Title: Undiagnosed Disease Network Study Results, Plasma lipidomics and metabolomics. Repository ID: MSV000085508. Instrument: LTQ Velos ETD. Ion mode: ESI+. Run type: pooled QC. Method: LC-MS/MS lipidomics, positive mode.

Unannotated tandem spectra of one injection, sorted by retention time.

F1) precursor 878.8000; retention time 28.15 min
|| m/z || Abund ||
|| 861.728 || 198 ||
|| 860.805 || 16 ||
|| 843.708 || 11 ||
|| 607.486 || 10 ||
|| 606.534 || 12 ||
|| 605.494 || 617 ||
|| 604.507 || 527 ||
|| 603.494 || 128 ||
|| 581.493 || 96 ||
|| 580.462 || 111 ||
|| 579.483 || 972 ||
|| 578.520 || 1000 ||
|| 577.533 || 365 ||
|| 576.536 || 106 ||
|| 575.510 || 24 ||

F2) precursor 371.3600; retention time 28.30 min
|| m/z || Abund ||
|| 289.180 || 309 ||
|| 288.172 || 480 ||
|| 274.181 || 430 ||
|| 261.187 || 280 ||
|| 260.181 || 670 ||
|| 259.175 || 455 ||
|| 258.193 || 543 ||
|| 248.170 || 285 ||
|| 245.138 || 460 ||
|| 244.131 || 1000 ||
|| 243.136 || 346 ||
|| 234.154 || 340 ||
|| 230.120 || 322 ||
|| 216.110 || 420 ||
|| 204.114 || 368 ||
|| 190.103 || 304 ||
|| 162.044 || 366 ||
|| 161.023 || 302 ||
|| 148.007 || 276 ||
|| 147.021 || 302 ||
|| 135.998 || 300 ||
|| 134.981 || 332 ||

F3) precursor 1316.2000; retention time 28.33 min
|| m/z || Abund ||
|| 1299.639 || 192 ||
|| 1298.874 || 832 ||
|| 1297.780 || 1000 ||
|| 1282.505 || 243 ||
|| 1278.970 || 53 ||
|| 1272.895 || 149 ||
|| 1258.216 || 50 ||
|| 1228.123 || 35 ||
|| 1226.898 || 93 ||
|| 1224.712 || 93 ||
|| 1184.789 || 31 ||
|| 1184.112 || 267 ||
|| 1083.693 || 86 ||
|| 1060.446 || 53 ||
|| 1033.654 || 59 ||
|| 1020.053 || 24 ||
|| 797.294 || 193 ||
|| 635.521 || 41 ||
|| 553.510 || 65 ||
|| 435.442 || 37 ||

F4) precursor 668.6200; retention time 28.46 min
|| m/z || Abund ||
|| 660.551 || 12 ||
|| 651.535 || 152 ||
|| 650.686 || 56 ||
|| 638.454 || 19 ||
|| 610.134 || 22 ||
|| 581.036 || 17 ||
|| 541.443 || 10 ||
|| 531.926 || 18 ||
|| 507.156 || 16 ||
|| 388.793 || 13 ||
|| 371.347 || 759 ||
|| 370.245 || 1000 ||
|| 369.256 || 424 ||
|| 288.039 || 13 ||
|| 286.256 || 12 ||
|| 258.141 || 16 ||
|| 234.201 || 15 ||
|| 219.179 || 11 ||
|| 179.030 || 12 ||
|| 162.134 || 16 ||

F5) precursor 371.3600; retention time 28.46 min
|| m/z || Abund ||
|| 289.230 || 522 ||
|| 288.214 || 515 ||
|| 275.215 || 372 ||
|| 274.255 || 353 ||
|| 261.170 || 415 ||
|| 260.191 || 629 ||
|| 259.189 || 519 ||
|| 258.175 || 593 ||
|| 245.170 || 707 ||
|| 244.163 || 1000 ||
|| 235.165 || 440 ||
|| 234.160 || 513 ||
|| 230.188 || 366 ||
|| 217.134 || 354 ||
|| 216.105 || 465 ||
|| 204.136 || 407 ||
|| 203.168 || 341 ||
|| 190.101 || 442 ||
|| 162.075 || 505 ||
|| 161.045 || 436 ||
|| 148.020 || 481 ||
|| 136.023 || 399 ||

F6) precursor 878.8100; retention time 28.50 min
|| m/z || Abund ||
|| 861.695 || 103 ||
|| 623.466 || 17 ||
|| 606.325 || 65 ||
|| 605.529 || 1000 ||
|| 604.926 || 64 ||
|| 599.494 || 11 ||
|| 597.540 || 17 ||
|| 591.514 || 14 ||
|| 580.342 || 45 ||
|| 579.473 || 843 ||
|| 578.530 || 99 ||
|| 577.627 || 970 ||
|| 551.492 || 104 ||

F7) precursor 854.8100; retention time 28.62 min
|| m/z || Abund ||
|| 609.621 || 17 ||
|| 608.544 || 14 ||
|| 581.498 || 1000 ||
|| 580.549 || 871 ||
|| 579.572 || 243 ||
|| 553.474 || 541 ||
|| 552.505 || 542 ||
|| 551.508 || 172 ||

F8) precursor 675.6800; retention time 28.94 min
|| m/z || Abund ||
|| 572.457 || 62 ||
|| 562.804 || 61 ||
|| 540.671 || 61 ||
|| 381.028 || 56 ||
|| 371.359 || 184 ||
|| 370.354 || 251 ||
|| 369.352 || 81 ||
|| 353.274 || 56 ||
|| 307.251 || 304 ||
|| 306.249 || 1000 ||
|| 305.245 || 657 ||
|| 302.882 || 63 ||
|| 219.946 || 58 ||
|| 186.161 || 56 ||
|| 161.133 || 140 ||
|| 147.119 || 87 ||
|| 122.011 || 48 ||
|| 111.889 || 59 ||

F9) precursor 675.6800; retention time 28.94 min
|| m/z || Abund ||
|| 658.423 || 12 ||
|| 657.530 || 46 ||
|| 615.544 || 10 ||
|| 371.352 || 42 ||
|| 370.422 || 35 ||
|| 369.354 || 128 ||
|| 307.229 || 334 ||
|| 306.217 || 1000 ||
|| 305.203 || 661 ||

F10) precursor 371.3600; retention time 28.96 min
|| m/z || Abund ||
|| 289.310 || 429 ||
|| 288.312 || 506 ||
|| 274.287 || 433 ||
|| 261.314 || 307 ||
|| 260.288 || 696 ||
|| 259.271 || 506 ||
|| 258.263 || 586 ||
|| 248.239 || 303 ||
|| 244.230 || 1000 ||
|| 243.264 || 449 ||
|| 234.252 || 396 ||
|| 230.234 || 308 ||
|| 216.213 || 379 ||
|| 204.201 || 362 ||
|| 203.217 || 271 ||
|| 190.134 || 373 ||
|| 176.167 || 296 ||
|| 162.136 || 446 ||
|| 161.129 || 366 ||
|| 149.069 || 274 ||
|| 136.034 || 298 ||
|| 135.054 || 327 ||

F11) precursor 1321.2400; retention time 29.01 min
|| m/z || Abund ||
|| 1306.157 || 179 ||
|| 1304.179 || 261 ||
|| 1303.358 || 206 ||
|| 1302.505 || 1000 ||
|| 1293.525 || 209 ||
|| 1291.936 || 156 ||
|| 1285.311 || 574 ||
|| 1280.062 || 259 ||
|| 1277.657 || 166 ||
|| 1271.653 || 386 ||
|| 1270.149 || 168 ||
|| 1266.656 || 278 ||
|| 1262.524 || 188 ||
|| 1261.185 || 286 ||
|| 1260.535 || 283 ||
|| 1259.482 || 157 ||
|| 1224.195 || 176 ||
|| 1203.305 || 170 ||
|| 986.000 || 134 ||
|| 741.481 || 262 ||
|| 605.476 || 170 ||
|| 475.436 || 227 ||

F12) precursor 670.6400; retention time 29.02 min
|| m/z || Abund ||
|| 653.602 || 90 ||
|| 652.628 || 188 ||
|| 637.617 || 24 ||
|| 635.311 || 41 ||
|| 624.510 || 38 ||
|| 612.419 || 47 ||
|| 611.481 || 48 ||
|| 610.499 || 66 ||
|| 593.500 || 26 ||
|| 578.430 || 33 ||
|| 571.723 || 27 ||
|| 563.103 || 24 ||
|| 555.507 || 83 ||
|| 547.551 || 29 ||
|| 540.329 || 24 ||
|| 539.645 || 26 ||
|| 393.183 || 25 ||
|| 371.452 || 155 ||
|| 370.440 || 226 ||
|| 369.413 || 145 ||
|| 303.238 || 1000 ||
|| 235.874 || 36 ||
